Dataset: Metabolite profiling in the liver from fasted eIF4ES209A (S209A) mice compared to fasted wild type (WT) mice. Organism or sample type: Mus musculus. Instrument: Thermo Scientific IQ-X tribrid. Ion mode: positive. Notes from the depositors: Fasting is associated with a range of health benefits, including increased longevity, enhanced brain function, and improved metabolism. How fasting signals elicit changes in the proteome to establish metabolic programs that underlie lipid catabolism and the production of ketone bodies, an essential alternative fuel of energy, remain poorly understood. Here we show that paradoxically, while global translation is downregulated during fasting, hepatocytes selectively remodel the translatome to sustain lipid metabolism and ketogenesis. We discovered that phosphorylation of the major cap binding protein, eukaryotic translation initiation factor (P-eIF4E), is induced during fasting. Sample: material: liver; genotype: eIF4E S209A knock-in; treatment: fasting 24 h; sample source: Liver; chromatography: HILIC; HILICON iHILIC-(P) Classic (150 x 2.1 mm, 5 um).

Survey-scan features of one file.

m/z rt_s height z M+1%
500.304 89 1.1e6 1 29
226.180 89 1.0e6 - -
149.023 89 1.0e6 - -
228.196 89 1.0e6 1 11
344.226 89 9.4e5 1 21
769.556 89 6.3e5 - -
124.087 89 6.1e5 - -
279.159 89 5.3e5 - -
832.585 91 5.0e6 1 53
834.599 91 5.0e6 1 51
810.599 91 4.0e6 1 45
393.287 91 1.5e6 1 21
830.569 91 1.3e6 1 51
464.283 91 1.1e6 1 28
376.260 91 1.1e6 1 23
482.294 91 4.9e5 - -
517.331 91 4.8e5 - -
806.569 92 3.8e7 1 51
84.285 92 1.2e6 - -
89.618 94 9.5e5 - -
86.952 94 5.8e5 - -
782.569 95 2.7e7 1 48
784.582 95 1.1e7 1 40
786.599 95 5.4e6 1 45
804.553 95 2.3e6 1 52
778.538 95 5.8e5 1 61
758.569 97 6.7e7 1 45
756.554 97 1.3e7 1 46
780.554 97 5.1e6 1 48
730.538 97 2.0e6 1 44
732.553 97 2.0e6 1 46
361.274 97 1.7e6 1 25
84.285 97 1.6e6 - -
84.286 97 1.1e6 - -
754.538 97 1.1e6 1 48
744.554 97 1.0e6 1 47
734.567 97 9.0e5 1 45
228.196 97 8.4e5 - -
570.283 97 6.7e5 1 30
84.396 97 6.7e5 - -
